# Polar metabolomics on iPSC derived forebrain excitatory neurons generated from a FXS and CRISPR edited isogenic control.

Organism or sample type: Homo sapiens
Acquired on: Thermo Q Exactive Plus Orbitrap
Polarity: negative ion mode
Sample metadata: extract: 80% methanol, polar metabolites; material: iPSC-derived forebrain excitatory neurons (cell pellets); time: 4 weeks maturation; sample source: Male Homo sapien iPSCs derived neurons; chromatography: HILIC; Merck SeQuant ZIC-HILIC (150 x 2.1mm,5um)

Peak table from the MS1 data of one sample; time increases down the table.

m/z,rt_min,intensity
170.046,10.98,3.4e4
187.098,10.98,3.3e4
229.046,11.00,1.0e5
709.118,11.00,8.4e4
261.073,11.00,8.3e4
74.992,11.00,8.0e4
731.102,11.02,3.7e4
103.039,11.02,3.2e4
247.057,11.03,1.9e5
345.025,11.05,3.3e4
118.050,11.07,1.8e5
352.959,11.08,1.2e5
81.044,11.10,2.5e5
134.071,11.10,9.7e4
96.962,11.10,6.4e4
314.896,11.10,5.1e4
236.893,11.10,4.9e4
252.915,11.10,3.2e4
216.909,11.12,2.1e5
90.970,11.12,1.9e5
196.923,11.12,1.4e5
97.958,11.12,9.9e4
98.963,11.12,9.6e4
79.956,11.12,7.4e4
118.941,11.12,7.2e4
254.904,11.13,1.2e5
216.919,11.15,2.0e5
336.878,11.15,6.7e4
196.932,11.15,4.9e4
336.868,11.15,3.8e4
87.044,11.17,1.8e5
76.003,11.17,6.7e4
130.929,11.17,4.1e4
126.055,11.17,3.9e4
117.074,11.17,3.4e4
85.028,11.19,2.0e5
74.992,11.19,8.7e4
94.971,11.19,3.6e4
482.962,11.20,6.3e4
191.010,11.22,4.6e4
115.029,11.22,4.4e4
94.037,11.22,4.3e4
201.089,11.22,3.6e4
158.054,11.24,3.2e4
189.041,11.27,4.5e4
220.084,11.27,3.2e4
193.023,11.29,1.0e5
434.865,11.29,6.5e4
294.994,11.29,3.2e4
262.057,11.29,3.2e4
76.969,11.34,2.5e5
81.044,11.34,2.4e5
117.019,11.34,1.2e5
94.003,11.34,1.0e5
162.078,11.34,9.0e4
159.030,11.34,7.0e4
135.019,11.34,7.0e4
199.073,11.34,6.9e4
211.073,11.34,6.0e4
104.024,11.34,5.3e4
94.040,11.34,5.1e4
123.030,11.34,4.4e4
215.093,11.34,4.0e4
117.045,11.34,3.8e4
126.030,11.34,3.5e4
96.965,11.34,3.4e4
180.077,11.34,3.3e4
119.035,11.34,3.3e4
97.003,11.34,3.1e4
175.024,11.37,1.6e5
112.011,11.37,5.6e4
157.013,11.37,4.7e4
207.088,11.37,3.9e4
172.070,11.37,3.6e4
167.057,11.37,3.5e4
338.989,11.37,4.9e4
292.924,11.39,8.9e4
354.062,11.39,7.9e4
205.035,11.39,6.2e4
118.004,11.39,5.2e4
162.030,11.39,5.2e4
314.880,11.39,4.9e4
176.057,11.39,4.8e4
170.046,11.39,4.7e4
218.068,11.39,4.7e4
84.019,11.39,3.5e4
178.073,11.39,3.3e4
108.032,11.39,3.3e4
604.071,11.39,4.3e4
80.964,11.41,2.8e5
142.040,11.41,6.0e4
143.035,11.41,4.9e4
149.035,11.41,4.5e4
132.039,11.41,4.3e4
217.073,11.41,3.8e4
144.019,11.41,3.8e4
218.104,11.41,3.5e4
219.088,11.41,3.3e4
103.039,11.41,3.2e4
249.025,11.49,3.5e4
